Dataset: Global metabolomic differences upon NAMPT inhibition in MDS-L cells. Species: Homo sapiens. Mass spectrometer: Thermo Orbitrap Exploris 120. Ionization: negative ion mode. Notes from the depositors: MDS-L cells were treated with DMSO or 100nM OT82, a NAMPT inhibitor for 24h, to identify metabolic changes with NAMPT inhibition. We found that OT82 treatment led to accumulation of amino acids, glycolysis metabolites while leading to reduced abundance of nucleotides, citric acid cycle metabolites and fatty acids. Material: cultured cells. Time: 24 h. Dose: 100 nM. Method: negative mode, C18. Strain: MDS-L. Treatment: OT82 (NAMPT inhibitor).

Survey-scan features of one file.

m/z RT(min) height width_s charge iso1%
270.845 0.64 4.7e6 1 - -
163.840 0.64 2.0e6 2 - -
274.840 0.64 1.8e6 1 - -
162.842 0.64 9.1e5 2 - -
164.840 0.64 6.8e5 1 - -
167.834 0.64 6.3e5 1 - -
472.742 0.64 6.2e5 1 - -
272.843 0.65 4.1e6 1 - -
330.801 0.65 3.6e6 1 - -
328.804 0.65 3.1e6 1 - -
388.760 0.65 2.6e6 1 - -
528.656 0.65 1.8e6 1 - -
390.757 0.65 1.8e6 1 - -
386.763 0.65 1.6e6 1 - -
332.798 0.65 1.6e6 1 - -
573.603 0.65 1.5e6 1 - -
702.532 0.65 1.4e6 1 1 18
584.618 0.65 1.3e6 1 1 51
504.677 0.65 9.1e5 1 - -
818.449 0.65 8.5e5 1 - -
498.678 0.65 7.6e5 1 - -
392.754 0.65 5.9e5 1 - -
446.718 0.65 5.3e5 1 - -
508.671 0.65 4.9e5 1 - -
674.551 0.65 4.3e5 1 - -
326.760 0.65 1.0e7 1 - -
502.633 0.65 5.7e6 1 1 15
386.715 0.65 4.4e6 2 - -
442.677 0.65 4.4e6 1 - -
154.881 0.65 4.3e6 2 - -
444.674 0.65 4.3e6 2 - -
384.718 0.65 4.1e6 2 - -
500.636 0.65 4.0e6 1 - -
446.671 0.65 3.4e6 1 - -
558.594 0.65 3.4e6 1 - -
618.550 0.65 3.0e6 1 1 46
234.869 0.65 3.0e6 2 - -
564.585 0.65 2.2e6 1 - -
388.712 0.65 2.2e6 1 - -
468.700 0.65 2.1e6 2 - -
506.627 0.65 2.0e6 1 - -
678.505 0.65 1.9e6 1 - -
410.742 0.65 1.9e6 2 - -
586.615 0.65 1.8e6 1 - -
236.866 0.65 1.8e6 2 - -
382.721 0.65 1.7e6 1 - -
292.827 0.65 1.7e6 2 - -
440.680 0.65 1.7e6 1 - -
470.697 0.65 1.6e6 1 - -
526.659 0.65 1.6e6 1 - -
644.573 0.65 1.5e6 1 - -
622.544 0.65 1.5e6 1 - -
616.553 0.65 1.4e6 1 - -
448.668 0.65 1.4e6 1 - -
590.569 0.65 1.4e6 1 - -
543.625 0.65 1.3e6 1 - -
589.570 0.65 1.2e6 1 - -
412.739 0.65 1.2e6 2 - -
649.526 0.65 1.2e6 1 - -
544.623 0.65 1.2e6 1 - -
646.570 0.65 1.1e6 1 - -
498.638 0.65 1.1e6 1 - -
588.612 0.65 1.1e6 1 - -
603.581 0.65 1.1e6 1 1 54
591.567 0.65 1.1e6 1 1 47
514.646 0.65 1.1e6 1 - -
466.703 0.65 1.1e6 1 - -
647.529 0.65 1.1e6 1 - -
574.601 0.65 1.0e6 1 - -
408.745 0.65 1.0e6 1 - -
632.560 0.65 1.0e6 1 - -
545.622 0.65 1.0e6 1 - -
515.644 0.65 9.4e5 1 - -
642.576 0.65 9.1e5 1 - -
760.491 0.65 9.0e5 1 - -
820.446 0.65 8.9e5 1 - -
588.572 0.65 8.8e5 1 - -
332.751 0.65 8.6e5 1 - -
530.653 0.65 8.4e5 1 - -
762.488 0.65 8.1e5 1 - -
516.643 0.65 8.1e5 1 - -
572.604 0.65 8.0e5 1 - -
508.623 0.65 8.0e5 1 - -
506.675 0.65 7.9e5 1 - -
800.413 0.65 7.6e5 1 - -
674.512 0.65 7.5e5 1 - -
719.498 0.65 7.3e5 1 - -
390.709 0.65 7.2e5 1 - -
646.531 0.65 6.9e5 1 - -
610.569 0.65 6.7e5 1 - -
720.498 0.65 6.7e5 1 - -
472.694 0.65 6.6e5 1 - -
661.541 0.65 6.5e5 1 - -
462.645 0.65 6.0e5 1 - -
660.542 0.65 5.9e5 1 - -
487.663 0.65 5.9e5 1 - -
700.535 0.65 5.8e5 1 - -
764.485 0.65 5.7e5 1 - -
524.662 0.65 5.3e5 1 - -
648.567 0.65 4.5e5 1 - -
590.609 0.65 4.3e5 1 - -
92.928 0.65 1.2e8 2 - -
94.925 0.65 8.3e7 2 - -
268.801 0.65 4.1e7 1 - -
266.804 0.65 2.7e7 1 - -
270.798 0.65 2.6e7 1 - -
96.922 0.65 1.3e7 2 - -
210.842 0.65 1.3e7 1 - -
152.884 0.65 1.2e7 2 - -
150.887 0.65 1.1e7 2 - -
208.845 0.65 9.8e6 1 - -
272.795 0.65 8.2e6 1 - -
328.757 0.65 7.5e6 1 - -
212.839 0.65 6.1e6 1 - -
560.591 0.65 6.1e6 1 - -
324.763 0.65 5.5e6 1 - -
562.588 0.65 5.0e6 1 - -
796.420 0.65 3.6e6 1 - -
284.775 0.65 3.6e6 1 - -
330.754 0.65 3.4e6 1 - -
794.423 0.65 3.3e6 1 - -
792.426 0.65 2.5e6 1 - -
286.772 0.65 2.2e6 1 - -
352.783 0.65 2.0e6 2 - -
798.417 0.65 1.7e6 1 - -
282.778 0.65 1.6e6 1 - -
294.825 0.65 1.6e6 2 - -
676.508 0.65 1.6e6 1 - -
350.786 0.65 1.6e6 1 - -
812.394 0.65 1.5e6 1 - -
274.792 0.65 1.4e6 1 - -
518.607 0.65 1.3e6 1 - -
648.528 0.65 1.3e6 1 - -
680.502 0.65 1.2e6 1 - -
400.692 0.65 1.1e6 1 - -
566.582 0.65 1.1e6 1 - -
790.428 0.65 1.1e6 1 - -
736.464 0.65 1.0e6 1 - -
556.597 0.65 1.0e6 1 - -
460.648 0.65 1.0e6 1 - -
344.731 0.65 1.0e6 1 - -
342.733 0.65 9.6e5 1 - -
354.780 0.65 9.4e5 2 - -
458.651 0.65 8.8e5 1 - -
662.539 0.65 8.6e5 1 - -
110.899 0.65 7.5e5 2 - -
402.689 0.65 6.8e5 1 - -
296.822 0.65 6.0e5 1 - -
822.443 0.65 5.4e5 1 - -
226.816 0.65 5.2e5 1 - -
346.728 0.65 4.1e5 1 - -
278.830 0.66 3.7e6 1 - -
350.804 0.66 3.3e6 1 - -
276.833 0.66 2.6e6 1 - -
352.801 0.66 2.2e6 1 - -
466.721 0.66 1.6e6 1 - -
280.827 0.66 1.5e6 1 - -
108.902 0.66 1.2e6 1 - -
408.763 0.66 1.1e6 1 - -
146.983 0.66 1.1e6 1 - -
528.675 0.66 7.1e5 1 - -
215.033 0.66 1.0e7 2 1 5
316.890 0.66 8.8e6 1 - -
292.845 0.66 8.5e6 1 - -
314.893 0.66 8.2e6 1 - -
290.848 0.66 6.6e6 1 - -
294.842 0.66 4.5e6 1 - -
374.848 0.66 4.5e6 1 - -
89.024 0.66 4.2e6 2 - -
232.890 0.66 4.2e6 1 - -
234.887 0.66 3.3e6 1 - -
372.851 0.66 3.3e6 1 - -
302.874 0.66 2.9e6 1 - -
300.877 0.66 2.7e6 1 - -
318.887 0.66 2.5e6 1 - -
171.028 0.66 2.2e6 1 - -
376.846 0.66 2.0e6 1 - -
456.852 0.66 1.9e6 1 - -
242.918 0.66 1.8e6 1 - -
174.931 0.66 1.6e6 1 - -
454.854 0.66 1.6e6 1 - -
514.810 0.66 1.4e6 1 - -
360.833 0.66 1.3e6 1 - -
316.872 0.66 1.2e6 1 - -
236.884 0.66 1.1e6 1 - -
572.769 0.66 1.0e6 1 - -
318.869 0.66 8.9e5 1 - -
376.827 0.66 8.3e5 1 - -
304.871 0.66 7.7e5 1 - -
374.831 0.66 7.4e5 1 - -
176.928 0.66 7.0e5 1 - -
332.864 0.66 5.8e5 1 - -
236.931 0.66 5.7e5 2 - -
328.058 0.66 5.5e5 1 - -
302.856 0.66 5.0e5 1 - -
116.973 0.67 4.1e7 5 - -
118.970 0.67 1.4e7 5 - -
338.937 0.67 9.5e6 2 1 8
102.957 0.67 9.2e6 2 - -
420.940 0.67 6.7e6 2 1 8
